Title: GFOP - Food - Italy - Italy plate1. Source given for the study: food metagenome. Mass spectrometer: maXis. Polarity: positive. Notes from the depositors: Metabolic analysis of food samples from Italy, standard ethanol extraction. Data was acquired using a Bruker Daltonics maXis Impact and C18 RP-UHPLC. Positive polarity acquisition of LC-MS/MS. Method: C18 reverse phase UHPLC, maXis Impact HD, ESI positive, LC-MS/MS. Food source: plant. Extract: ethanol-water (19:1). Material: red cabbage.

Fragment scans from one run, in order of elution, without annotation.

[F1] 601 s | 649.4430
tall [above 40% of base peak]: 646.4747. medium [10-40%]: 649.4424 647.4833 520.4057 389.2293. short [below 10%]: 645.4705 390.2289 334.2077 333.2026 315.1930.

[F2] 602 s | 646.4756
tall [above 40% of base peak]: 646.4759 519.4017 389.2276 333.2023. medium [10-40%]: 559.3979 520.4050 390.2312 313.2704 112.0727. short [below 10%]: 334.2034.

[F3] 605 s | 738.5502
tall [above 40% of base peak]: 738.5494. medium [10-40%]: 609.4525. short [below 10%]: 619.4759 610.4546 601.5187 597.4892 335.2559 304.2617 275.1978 184.0718.

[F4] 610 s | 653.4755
tall [above 40% of base peak]: 653.4744. medium [10-40%]: 317.2071. short [below 10%]: 651.4648 583.3915 529.3943 373.2341 337.2710 318.2124.

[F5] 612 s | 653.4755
tall [above 40% of base peak]: 653.4749 651.4595. medium [10-40%]: 373.2360 317.2075. short [below 10%]: 529.3870 374.2398 335.2562 318.2086.

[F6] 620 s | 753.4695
tall [above 40% of base peak]: 753.4675 627.4614. medium [10-40%]: 630.4774 629.4736 628.4654 361.2730 184.0723. short [below 10%]: 631.4455 362.2737 148.9942.

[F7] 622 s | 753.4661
tall [above 40% of base peak]: 753.4691 628.4634 627.4595 184.0724. medium [10-40%]: 629.4743 625.4454 361.2713 335.2584 311.2576 148.9958.

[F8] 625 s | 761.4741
tall [above 40% of base peak]: 184.0721. medium [10-40%]: 761.4731 744.4650 743.4655 635.4653 618.4561 617.4520 148.9958. short [below 10%]: 595.4698 185.0742.

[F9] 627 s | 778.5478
tall [above 40% of base peak]: 184.0719. medium [10-40%]: 778.5400 355.0675 337.2715 335.2570. short [below 10%]: 653.4737 615.5038 597.4868 261.2185 185.0743.

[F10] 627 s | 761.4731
tall [above 40% of base peak]: 184.0720. medium [10-40%]: 761.4722 759.4590 744.4659 743.4659 636.4667 635.4637 633.4497 617.4562 148.9962.

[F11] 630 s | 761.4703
tall [above 40% of base peak]: 633.4464 184.0721. medium [10-40%]: 759.4586 744.4628 743.4618 636.4677 635.4601 634.4538 617.4536 148.9960.

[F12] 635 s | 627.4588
tall [above 40% of base peak]: 627.4603. medium [10-40%]: 624.0365 371.2169 315.1920. short [below 10%]: 625.0331 542.0042 372.2202 317.2039 316.1984 313.2736.

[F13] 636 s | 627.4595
tall [above 40% of base peak]: 627.4598. medium [10-40%]: 624.0347 371.2185 316.1940 315.1920. short [below 10%]: 625.0128 542.0115 372.2245 313.2722.

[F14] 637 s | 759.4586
tall [above 40% of base peak]: 759.4560 634.4549 633.4503 184.0720. medium [10-40%]: 743.4642 636.4707 635.4561 617.4538 148.9955. short [below 10%]: 744.4639.

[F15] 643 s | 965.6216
tall [above 40% of base peak]: 965.6205. short [below 10%]: 803.5524 682.3495 681.3552 341.3054 335.2467.

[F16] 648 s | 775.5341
tall [above 40% of base peak]: 775.5341 184.0719. medium [10-40%]: 519.2902 497.3104 339.2884 335.2572. short [below 10%]: 651.4570 599.5054 185.0751 148.9958.

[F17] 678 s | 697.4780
tall [above 40% of base peak]: 571.4720 313.2739 259.2044. medium [10-40%]: 572.4758 333.2404 315.2305 314.2774 241.1972 183.0395. short [below 10%]: 596.4738.

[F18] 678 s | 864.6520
tall [above 40% of base peak]: 864.6539. short [below 10%]: 864.8158.

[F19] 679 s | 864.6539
tall [above 40% of base peak]: 864.6552.

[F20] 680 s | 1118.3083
tall [above 40% of base peak]: 1118.3058. medium [10-40%]: 309.2771. short [below 10%]: 1116.7837 1116.3395 1115.8231 310.2845 265.2495.

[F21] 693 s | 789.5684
tall [above 40% of base peak]: 789.5655. medium [10-40%]: 511.3387 184.0718. short [below 10%]: 617.4602 596.4802 595.4764 489.3518 195.0984 194.9995 124.0880.

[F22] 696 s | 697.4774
tall [above 40% of base peak]: 572.4786 571.4735 313.2726 259.2034. medium [10-40%]: 598.4870 597.4874 573.4761 315.2300 241.1958 183.0391.

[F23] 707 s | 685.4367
tall [above 40% of base peak]: 685.4366.

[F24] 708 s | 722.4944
tall [above 40% of base peak]: 685.4362. medium [10-40%]: 686.4400 607.3911 551.3275. short [below 10%]: 664.4573 663.4555 608.3940 552.3328 496.2686 495.2657.

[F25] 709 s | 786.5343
tall [above 40% of base peak]: 125.0809 124.0854. medium [10-40%]: 551.3295. short [below 10%]: 783.4601 663.4527 657.4755 607.3890 495.2646 126.0805 123.0918.

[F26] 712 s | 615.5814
tall [above 40% of base peak]: 615.5803. short [below 10%]: 613.5483.

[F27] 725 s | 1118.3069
tall [above 40% of base peak]: 1118.3087. medium [10-40%]: 309.2812. short [below 10%]: 1115.8265 310.2833.

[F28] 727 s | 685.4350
tall [above 40% of base peak]: 685.4366 615.4967. medium [10-40%]: 616.4982. short [below 10%]: 617.5028.

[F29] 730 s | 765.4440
tall [above 40% of base peak]: 765.4470. medium [10-40%]: 487.2157 465.2346 323.1934. short [below 10%]: 763.4891 702.6063 488.2180 324.1975 170.9765 101.0695.

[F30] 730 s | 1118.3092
tall [above 40% of base peak]: 1118.3060. medium [10-40%]: 309.2777. short [below 10%]: 265.2497.

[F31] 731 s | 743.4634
tall [above 40% of base peak]: 743.4642 617.4548 148.9960. medium [10-40%]: 618.4582 596.4738 595.4726 465.2371. short [below 10%]: 635.4607 619.4645 167.0064.

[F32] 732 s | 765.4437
tall [above 40% of base peak]: 765.4446. medium [10-40%]: 487.2173 323.1950. short [below 10%]: 763.4862 637.4767 636.4725 488.2299 465.2343 170.9773 101.0697.

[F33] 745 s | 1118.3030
tall [above 40% of base peak]: 1118.3014. medium [10-40%]: 309.2769.

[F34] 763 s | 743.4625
tall [above 40% of base peak]: 743.4622 617.4528 148.9956. medium [10-40%]: 618.4565 596.4758 595.4705 465.2372. short [below 10%]: 619.4611 483.2485 167.0059.

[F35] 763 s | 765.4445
tall [above 40% of base peak]: 765.4431. medium [10-40%]: 487.2196 465.2355 323.1952. short [below 10%]: 763.4889 488.2292 466.2367 324.2018 170.9773 101.0700.

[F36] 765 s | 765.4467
tall [above 40% of base peak]: 765.4441. medium [10-40%]: 487.2184 465.2348 323.1932. short [below 10%]: 763.4933 637.4792 488.2213 487.1701 324.1995 170.9776.

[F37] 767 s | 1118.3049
tall [above 40% of base peak]: 1118.3063. medium [10-40%]: 309.2776. short [below 10%]: 310.2784.

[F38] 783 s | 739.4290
tall [above 40% of base peak]: 617.4538 595.4730 148.9955. medium [10-40%]: 739.4290 737.4731 618.4590 611.4637 596.4734 465.2372 459.1912.
